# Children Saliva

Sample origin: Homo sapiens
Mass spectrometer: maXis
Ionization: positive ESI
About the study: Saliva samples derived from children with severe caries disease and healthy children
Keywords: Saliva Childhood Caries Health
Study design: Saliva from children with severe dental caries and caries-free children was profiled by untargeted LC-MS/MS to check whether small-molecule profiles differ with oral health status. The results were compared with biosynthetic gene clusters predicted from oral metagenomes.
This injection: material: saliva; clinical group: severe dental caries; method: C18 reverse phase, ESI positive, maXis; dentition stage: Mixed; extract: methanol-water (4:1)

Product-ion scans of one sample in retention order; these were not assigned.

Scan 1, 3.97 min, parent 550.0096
mz,intensity
115.959,49
133.977,14
208.957,12
214.028,10
271.022,16
296.036,13
312.021,10
321.928,10
330.896,11
350.970,13
385.870,10
402.953,12
470.476,12
504.104,10
508.236,10
510.980,10
515.962,10
525.986,17
526.993,100
527.489,30
529.045,11
538.486,10

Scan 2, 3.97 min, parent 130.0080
mz,intensity
78.998,23
86.017,50
88.981,31
113.056,25
130.009,100

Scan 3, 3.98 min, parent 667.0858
mz,intensity
133.086,11
247.916,11
291.937,10
314.762,12
323.243,11
327.830,15
367.808,8
373.970,11
391.973,17
393.967,9
398.966,9
413.218,10
475.901,9
498.480,13
516.485,10
551.319,10
622.027,100
623.038,18
626.865,9
627.666,9
634.296,13
651.119,10

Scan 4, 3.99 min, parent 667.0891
mz,intensity
229.916,5
235.926,9
269.998,8
291.060,6
296.195,9
350.962,5
373.956,5
381.939,9
413.994,12
456.979,7
477.977,7
485.253,6
542.021,8
565.833,5
572.785,9
621.921,7
622.029,100
623.027,13
624.035,7
627.902,7
642.491,8
649.402,5

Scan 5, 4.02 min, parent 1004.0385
mz,intensity
323.252,10
444.896,14
475.073,10
502.115,7
512.768,14
613.637,11
714.003,6
777.729,25
795.563,8
821.918,11
873.856,7
912.773,5
943.990,100
944.064,28
944.742,12
944.943,7
945.001,30
945.999,8
956.060,10
967.883,14

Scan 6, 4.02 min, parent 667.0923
mz,intensity
208.106,8
229.923,6
247.122,11
249.045,7
249.965,9
251.137,6
269.939,9
386.987,8
408.408,10
446.132,5
477.991,7
497.140,8
580.815,10
603.735,7
621.887,5
622.027,100
622.104,6
622.287,6
623.033,30
627.330,5
627.380,7
644.024,6

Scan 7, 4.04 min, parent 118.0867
mz,intensity
118.061,13
118.085,100

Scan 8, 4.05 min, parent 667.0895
mz,intensity
243.943,14
337.970,16
357.209,20
364.057,12
367.893,17
387.042,21
443.216,9
455.984,16
475.304,22
503.012,12
512.135,20
528.749,13
540.004,28
554.100,14
597.545,16
622.034,100
623.036,70
624.042,11
649.709,4

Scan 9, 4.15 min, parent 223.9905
mz,intensity
83.086,13
97.942,18
113.963,15
140.961,12
141.960,100
149.020,25
149.135,25
159.968,53
166.031,12
167.028,14
178.995,12
182.961,43
182.991,26
184.016,16
184.972,15
185.010,20
195.185,18
199.996,19
200.971,42
201.980,14
209.114,11
212.021,18

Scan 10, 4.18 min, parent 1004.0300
mz,intensity
83.018,19
150.935,11
211.059,15
437.009,13
462.917,7
622.030,7
646.111,11
650.142,9
752.531,10
798.963,9
800.635,9
836.214,8
860.887,7
871.467,16
907.819,8
911.742,9
921.985,7
923.003,9
929.273,9
943.990,100
945.007,37
957.964,8

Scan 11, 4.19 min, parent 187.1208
mz,intensity
98.032,15
114.971,23
127.092,18
145.955,10
158.113,14
163.114,89
163.939,20
168.100,19
181.125,15
182.119,21
187.122,100

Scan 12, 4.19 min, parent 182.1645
mz,intensity
97.968,23
112.954,4
114.951,5
118.946,5
131.978,4
137.965,6
141.958,100
154.991,4
159.969,68
175.984,4

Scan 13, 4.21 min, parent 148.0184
mz,intensity
123.967,100
124.016,14
133.958,29
148.020,53

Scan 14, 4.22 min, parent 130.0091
mz,intensity
88.897,12
101.061,18
106.960,14
116.987,21
130.007,100

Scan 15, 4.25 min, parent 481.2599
mz,intensity
177.086,100
207.106,32
223.085,24
253.141,52
255.113,29
255.862,26
265.120,20
272.855,20
283.150,42
284.152,31
301.156,22
306.258,23
329.180,33
348.904,19
359.203,55
360.210,36
361.201,28
377.216,25
389.211,51
413.020,24
419.348,22
478.066,24

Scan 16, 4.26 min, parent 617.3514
mz,intensity
165.090,14
177.090,53
195.097,89
207.099,62
208.104,9
216.946,7
217.003,8
233.083,8
239.127,7
269.143,6
271.151,27
283.149,57
284.152,15
315.175,16
359.207,42
359.304,6
360.218,6
407.720,8
426.979,8
575.086,6
585.322,100
586.330,7

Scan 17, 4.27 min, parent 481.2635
mz,intensity
177.087,59
178.090,23
200.929,14
207.098,44
208.086,12
208.103,14
253.148,11
267.117,22
268.075,11
283.153,43
284.147,23
301.158,28
311.898,15
329.188,12
334.118,13
343.175,12
359.205,100
360.206,25
371.812,10
377.211,16
405.014,10
437.006,12

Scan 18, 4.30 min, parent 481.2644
mz,intensity
177.088,100
178.089,32
207.093,76
215.131,13
226.119,21
253.141,45
283.150,40
284.160,18
294.014,14
343.212,19
347.772,17
359.206,78
367.172,15
389.229,12
407.202,8
421.155,17
436.774,24
442.886,10
444.005,10
455.288,15
459.076,15
467.988,9

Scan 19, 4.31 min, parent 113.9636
mz,intensity
113.028,16
113.962,100
114.057,3
114.091,83

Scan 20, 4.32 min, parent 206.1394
mz,intensity
183.971,13
184.970,14
206.137,100

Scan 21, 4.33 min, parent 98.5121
mz,intensity
77.999,100
87.003,51
89.939,29

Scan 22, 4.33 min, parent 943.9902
mz,intensity
306.254,6
314.051,10
432.885,16
457.150,8
474.743,13
542.998,18
568.768,16
609.872,12
614.751,7
693.112,14
701.576,12
750.082,7
849.451,10
859.027,9
874.046,12
892.740,10
900.016,6
903.615,13
908.060,16
912.076,12
930.901,7
943.994,100

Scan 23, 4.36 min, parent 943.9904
mz,intensity
270.810,11
403.020,12
420.853,12
440.030,10
466.867,10
615.245,23
683.955,6
689.111,2
748.948,9
804.872,8
840.967,16
863.672,13
878.797,13
885.830,6
886.310,8
888.882,16
896.044,12
927.210,6
943.998,100

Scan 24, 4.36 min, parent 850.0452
mz,intensity
186.123,13
250.913,16
271.945,18
299.923,16
311.218,15
342.033,11
354.021,10
356.892,12
396.712,11
408.864,11
418.865,14
451.963,17
454.917,11
467.944,14
592.877,10
807.913,17
808.003,100
808.992,23
817.021,13
829.831,10
841.931,11
850.053,56

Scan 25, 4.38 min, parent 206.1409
mz,intensity
85.003,48
184.966,63
188.125,100
189.042,67

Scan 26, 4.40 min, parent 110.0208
mz,intensity
87.003,85
102.012,79
110.018,100

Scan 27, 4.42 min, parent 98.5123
mz,intensity
77.999,100
87.004,32
96.010,36

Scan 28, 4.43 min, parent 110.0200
mz,intensity
86.008,28
87.003,100
88.002,35
89.919,6
90.005,19
98.010,31
99.014,53
100.000,8
100.887,6
110.019,98

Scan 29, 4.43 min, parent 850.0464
mz,intensity
216.965,12
228.115,9
245.944,10
257.948,9
319.947,13
328.961,9
332.858,12
433.930,8
436.913,10
451.959,12
471.950,8
495.903,11
575.265,8
583.702,8
605.975,13
665.737,11
675.980,20
777.504,11
808.007,100
809.006,20
815.117,15
850.051,40

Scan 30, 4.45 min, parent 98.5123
mz,intensity
78.000,47
82.997,36
86.972,23
87.003,100
88.004,34

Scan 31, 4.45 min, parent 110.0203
mz,intensity
87.005,36
88.004,48
89.009,42
99.009,29
100.014,16
110.018,100

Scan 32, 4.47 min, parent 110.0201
mz,intensity
86.004,4
86.945,14
87.004,32
90.008,16
97.893,7
98.852,4
99.011,29
99.030,7
99.950,7
100.107,3
110.021,100

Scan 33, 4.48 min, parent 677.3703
mz,intensity
193.092,22
207.095,75
255.164,47
269.136,22
270.126,23
283.155,100
301.160,30
305.926,23
359.199,19
360.203,19
509.270,22
551.283,23
566.962,20
583.692,25
599.105,19
599.305,21
613.310,38
613.698,20
615.336,35
629.435,27
635.033,30
646.352,33

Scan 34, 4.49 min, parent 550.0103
mz,intensity
113.964,20
115.960,77
167.953,27
174.997,20
217.889,18
250.906,16
257.895,19
263.978,18
293.118,19
309.133,17
317.941,21
320.915,17
351.084,19
424.476,26
431.954,21
508.994,35
517.972,19
522.367,19
526.991,100
527.497,52
545.958,22
550.005,29

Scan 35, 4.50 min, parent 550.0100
mz,intensity
89.061,21
90.945,15
115.960,41
133.972,17
288.225,20
296.904,19
303.924,15
341.958,16
402.463,19
413.025,19
423.011,18
471.980,19
482.991,17
502.835,16
504.007,15
526.956,19
526.997,100
527.478,34
531.023,20
537.000,18
538.516,42
542.014,15

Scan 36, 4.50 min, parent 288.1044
mz,intensity
118.063,13
143.995,5
149.947,5
172.953,16
184.046,18
185.028,12
186.135,15
204.056,17
215.858,8
222.804,10
229.051,11
231.077,13
231.119,5
238.010,11
239.117,20
245.999,9
246.120,8
250.187,5
268.105,8
271.153,10
286.278,13
288.106,100

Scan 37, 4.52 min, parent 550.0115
mz,intensity
113.963,18
115.958,25
133.972,18
184.994,12
195.030,10
291.007,11
291.932,9
422.175,9
494.078,9
496.481,8
509.518,9
515.987,10
524.639,9
526.990,100
527.043,9
527.487,27
527.988,17
528.478,12
538.003,12
538.501,28
538.997,12
539.498,11

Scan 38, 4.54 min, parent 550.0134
mz,intensity
115.960,11
162.099,10
166.951,9
233.910,9
257.950,9
277.922,9
290.993,12
316.116,8
439.675,10
446.933,11
453.937,10
506.984,11
518.981,19
526.022,15
526.986,100
527.490,38
527.541,17
528.002,11
529.011,11
538.497,33
539.012,29
540.985,11

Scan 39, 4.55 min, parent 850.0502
mz,intensity
161.035,21
277.928,12
329.179,7
340.930,18
383.019,18
411.953,9
431.956,14
467.081,8
496.085,10
515.958,16
540.821,12
543.986,27
579.758,11
635.979,16
655.969,11
675.977,38
695.993,8
742.939,10
807.751,10
808.000,100
808.991,13
850.045,76

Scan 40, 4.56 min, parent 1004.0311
mz,intensity
313.168,10
372.820,23
388.902,15
488.057,12
537.126,19
539.688,11
585.883,18
615.986,20
645.663,22
749.933,12
795.950,19
850.368,22
856.946,12
863.478,24
912.439,15
934.779,11
944.003,100
944.080,11
944.991,29
945.999,16
947.923,19
957.983,13

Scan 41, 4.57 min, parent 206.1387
mz,intensity
102.057,18
170.116,18
170.983,14
179.012,17
206.142,100

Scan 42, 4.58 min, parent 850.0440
mz,intensity
207.093,10
228.906,8
310.968,11
348.988,10
370.977,9
383.959,10
405.940,8
494.775,11
520.004,12
551.499,8
575.742,10
583.996,8
675.982,9
690.855,10
712.403,13
717.286,10
787.500,15
807.889,9
808.006,100
809.013,18
812.738,9
850.041,34

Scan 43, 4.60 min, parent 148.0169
mz,intensity
116.964,82
123.978,21
124.015,54
130.012,100
136.990,51
148.014,65

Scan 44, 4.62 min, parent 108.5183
mz,intensity
81.939,20
86.006,20
86.364,6
89.507,77
97.513,12
98.021,8
98.512,100

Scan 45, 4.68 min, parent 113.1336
mz,intensity
97.064,70
100.005,100
108.956,79

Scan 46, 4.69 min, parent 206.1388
mz,intensity
103.072,16
163.919,19
175.922,8
188.126,47
206.135,100

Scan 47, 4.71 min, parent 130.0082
mz,intensity
111.964,43
130.009,100

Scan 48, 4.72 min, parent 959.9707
mz,intensity
411.001,21
444.934,22
492.953,20
597.044,27
621.066,28
629.944,17
636.530,15
713.960,25
714.956,20
728.001,16
781.058,9
811.837,20
847.870,23
897.112,18
900.984,29
914.695,9
922.022,21
950.522,35
959.963,100

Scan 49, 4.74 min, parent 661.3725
mz,intensity
163.071,17
177.093,28
207.095,25
208.109,14
209.113,15
209.979,15
224.997,13
233.019,14
239.121,74
253.139,22
253.920,11
277.189,11
283.148,34
315.177,38
325.785,13
332.210,14
359.200,14
458.977,11
597.270,13
597.328,38
629.353,100
630.347,42

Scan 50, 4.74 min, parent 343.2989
mz,intensity
80.948,7
133.924,7
172.957,8
186.944,6
202.115,9
219.977,7
223.797,8
226.871,7
232.075,8
239.041,7
240.234,100
241.236,28
242.237,8
247.059,7
285.075,6
299.091,7
301.073,9
302.878,10
313.062,7
324.090,9
325.255,8
337.870,10

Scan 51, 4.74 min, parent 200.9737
mz,intensity
97.989,45
102.947,37
112.956,5
140.041,42
159.967,26
160.962,28
182.961,100
183.171,37
200.970,72

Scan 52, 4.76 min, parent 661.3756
mz,intensity
163.078,63
173.032,23
188.036,23
207.105,60
209.104,33
237.113,22
240.123,36
283.154,75
295.032,20
315.184,67
329.201,23
330.191,23
359.205,29
418.779,24
456.076,27
580.026,20
597.321,100
620.893,21
629.360,68
630.354,48
635.999,27
643.285,28

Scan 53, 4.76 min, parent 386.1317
mz,intensity
121.066,19
147.068,25
172.954,20
187.076,17
209.989,12
210.889,16
215.096,19
217.112,19
229.110,17
230.126,26
231.116,28
234.055,20
252.777,17
255.124,15
274.051,13
274.871,14
293.080,23
318.943,17
351.191,19
362.907,16
367.270,16
386.129,100

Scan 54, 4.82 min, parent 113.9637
mz,intensity
112.969,10
113.027,13
113.073,8
113.963,100
114.047,9
114.092,80

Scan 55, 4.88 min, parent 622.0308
mz,intensity
168.997,3
181.044,2
229.921,5
247.930,2
248.976,2
254.926,2
274.931,4
331.955,2
349.979,2
351.965,2
393.978,4
413.982,5
418.443,3
453.290,2
455.983,3
477.992,2
540.009,13
541.021,3
543.338,2
546.691,2
574.429,2
622.031,100

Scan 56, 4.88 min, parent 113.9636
mz,intensity
100.942,8
113.963,100

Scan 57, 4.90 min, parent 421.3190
mz,intensity
292.201,8
376.259,100
377.262,22
421.317,41

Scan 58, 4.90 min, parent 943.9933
mz,intensity
261.830,14
323.227,4
360.991,11
361.135,14
397.064,18
398.233,5
414.038,24
432.206,12
441.029,12
448.179,15
481.885,13
509.078,10
580.265,13
595.802,24
843.163,15
889.301,25
890.902,15
894.168,8
901.819,10
943.982,100

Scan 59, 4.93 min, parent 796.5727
mz,intensity
376.259,100
377.263,24
421.317,92
422.317,23

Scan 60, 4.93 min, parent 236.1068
mz,intensity
149.031,43
159.038,31
172.976,36
174.016,31
174.900,36
174.998,34
175.925,44
179.072,30
182.987,25
187.992,31
192.024,15
207.173,43
214.910,22
215.096,38
217.078,46
223.037,30
224.099,52
225.098,100
227.014,13
234.095,37

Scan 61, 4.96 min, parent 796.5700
mz,intensity
293.199,9
302.185,16
376.259,100
377.269,15
377.301,4
378.258,5
421.318,83
422.325,19
423.318,4
553.317,4
613.702,5

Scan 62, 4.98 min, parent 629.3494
mz,intensity
177.088,94
207.096,100
208.104,34
227.029,17
276.766,18
283.112,17
283.155,77
301.166,41
315.175,42
315.211,30
316.190,25
347.137,18
363.955,30
397.016,17
442.015,17
460.896,22
497.908,19
523.530,22
543.048,22
544.992,17
556.627,23
560.480,17

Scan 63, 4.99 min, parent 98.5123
mz,intensity
78.000,65
83.996,76
87.005,91
90.949,78
96.009,100
